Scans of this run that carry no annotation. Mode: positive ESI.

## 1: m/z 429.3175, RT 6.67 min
mz,intensity
147.1177,8
164.0945,8
167.8671,7
227.2072,8
245.1983,7
263.0881,7
285.2085,8
326.3007,14
426.0717,7
429.3190,100

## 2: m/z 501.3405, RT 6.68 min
mz,intensity
160.1183,17
166.0846,17
213.1095,14
267.1684,16
285.1603,15
315.0541,17
365.1252,15
499.3223,27
499.3705,24
501.3357,100

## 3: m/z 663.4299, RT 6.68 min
mz,intensity
121.1036,5
163.0699,10
227.1953,7
277.1843,7
337.1035,10
365.1321,17
366.1456,7
463.2433,8
661.4294,12
663.4231,100

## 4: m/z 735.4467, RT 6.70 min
mz,intensity
227.1821,2
365.1453,5
393.1528,5
425.2209,4
689.4425,3
732.5089,3
733.3976,4
733.4423,3
733.4789,6
735.4437,100

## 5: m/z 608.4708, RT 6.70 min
mz,intensity
199.1779,13
207.0768,12
255.2336,38
256.2316,17
267.1536,15
282.2153,14
282.2796,100
283.2757,31
325.2754,14
608.4778,42

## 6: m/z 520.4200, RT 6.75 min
mz,intensity
129.0890,4
177.1065,6
199.1648,6
255.2254,17
256.2237,4
282.1855,6
282.2765,100
283.2857,17
518.3912,4
520.4193,31

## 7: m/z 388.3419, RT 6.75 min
mz,intensity
205.0774,5
237.1736,5
282.2097,6
282.2759,100
283.2763,19
291.0073,4
346.2341,5
369.2713,4
370.3283,5
388.3405,29

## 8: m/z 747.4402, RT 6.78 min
mz,intensity
180.9885,10
237.0515,4
259.0369,3
389.1669,4
423.1994,3
423.2509,11
424.2555,5
445.2289,100
446.2315,25
447.2292,7

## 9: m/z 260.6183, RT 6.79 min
mz,intensity
218.9359,50
228.9786,100

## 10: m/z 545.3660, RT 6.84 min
mz,intensity
171.1065,6
184.0763,4
227.2079,4
337.0994,7
371.2703,4
376.1501,5
433.2522,5
487.3347,4
543.4111,11
545.3621,100

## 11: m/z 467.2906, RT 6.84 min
mz,intensity
95.0489,10
227.2010,100
228.1740,18
228.2075,19
255.2084,11
255.2333,18
353.2079,10
421.3344,12
450.3306,10
467.2910,13

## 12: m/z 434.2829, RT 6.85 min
mz,intensity
97.1005,6
109.1013,5
111.1216,5
211.2004,18
227.2021,10
255.1934,12
255.2319,100
256.2372,19
257.2375,5
282.2790,7

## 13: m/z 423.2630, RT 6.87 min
mz,intensity
177.1299,19
180.9888,100
227.2061,29
228.1814,21
229.2036,18
235.0876,18
255.2222,38
256.2292,27
293.1140,23
420.2556,19

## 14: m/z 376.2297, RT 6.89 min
mz,intensity
175.0842,25
227.1922,65
233.0667,100
251.0748,36
255.2290,98
256.2197,33
277.0930,70
303.1128,33
321.1314,28
376.2302,50

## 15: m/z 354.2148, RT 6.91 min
mz,intensity
189.0406,43
196.0873,37
207.0559,88
233.0648,100
251.0832,38
255.2264,87
263.2438,41
321.1248,32
331.3004,58
354.2141,35

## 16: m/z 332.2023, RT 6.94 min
mz,intensity
103.0403,48
174.0718,31
189.0347,36
211.2087,42
227.1917,63
233.0743,90
251.0838,81
252.0845,36
255.2327,100
321.1159,34

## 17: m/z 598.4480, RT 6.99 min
mz,intensity
89.0647,5
227.2004,13
255.1599,10
255.2309,100
256.2384,16
337.0997,6
537.3976,16
581.3912,6
581.4465,9
598.4424,28

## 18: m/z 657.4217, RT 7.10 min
mz,intensity
137.1339,12
227.1959,30
243.1181,17
291.2636,12
296.1156,14
338.1072,13
340.1323,12
451.2437,17
655.4051,27
657.4196,100

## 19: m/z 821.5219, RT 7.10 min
mz,intensity
170.1586,21
171.0591,21
226.2079,20
239.1425,28
469.2115,20
470.2309,20
819.4558,49
819.5054,53
819.5958,20
821.5264,100

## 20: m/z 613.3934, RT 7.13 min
mz,intensity
171.1356,21
227.1700,31
227.2011,21
246.0451,20
261.1072,91
452.2570,20
550.4063,20
611.3737,26
611.4168,22
613.3961,100

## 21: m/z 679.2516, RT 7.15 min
mz,intensity
98.9874,5
171.1433,4
337.0431,6
337.1030,45
338.0738,4
338.1070,14
351.2638,7
365.1326,100
366.1357,25
677.4550,17

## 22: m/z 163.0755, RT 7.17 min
mz,intensity
105.0313,42
163.0739,100

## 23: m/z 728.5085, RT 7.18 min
mz,intensity
157.1039,26
171.1318,100
177.1039,25
227.1923,22
269.2481,58
313.2799,22
365.1388,34
395.2278,56
725.4595,22
726.4099,30

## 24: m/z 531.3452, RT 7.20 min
mz,intensity
115.0563,4
162.9304,5
191.1794,7
201.0927,6
227.2043,5
233.0682,4
345.1348,5
375.2940,4
529.3691,34
531.3517,100

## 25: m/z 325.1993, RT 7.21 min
mz,intensity
98.9654,7
98.9866,18
115.0712,6
129.0962,10
153.1662,8
179.1780,7
225.1742,6
283.2101,6
307.2379,6
325.2000,100

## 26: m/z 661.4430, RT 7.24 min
mz,intensity
227.2039,3
337.0767,2
337.1107,3
366.1299,3
623.3934,2
658.4149,3
658.4866,11
659.4416,6
659.4833,8
661.4483,100

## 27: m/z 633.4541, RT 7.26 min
mz,intensity
211.0980,4
226.2244,4
307.2245,9
307.2614,23
308.2648,7
337.0565,4
351.2686,4
439.3352,5
631.3715,6
633.4550,100

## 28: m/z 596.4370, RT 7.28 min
mz,intensity
171.1376,100
172.1416,8
177.1098,3
227.1977,7
255.2327,7
269.2458,2
283.2701,3
357.3117,4
580.4750,3
596.4280,34

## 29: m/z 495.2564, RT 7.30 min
mz,intensity
133.0944,2
195.1456,4
230.1733,2
238.9472,2
255.2278,3
287.2343,2
384.0201,3
439.1757,10
493.3286,4
495.2548,100

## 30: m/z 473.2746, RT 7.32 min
mz,intensity
145.0840,19
233.0726,26
295.2605,16
330.1765,15
411.3213,27
454.3692,17
470.3494,18
470.4509,15
471.2346,15
471.3176,100

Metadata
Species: Homo sapiens
Instrument: maXis
Clinical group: deceased
Material: skin swab
Method: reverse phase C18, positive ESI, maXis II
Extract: 80% methanol
Treatment: decomposition of donor body outdoors
Project: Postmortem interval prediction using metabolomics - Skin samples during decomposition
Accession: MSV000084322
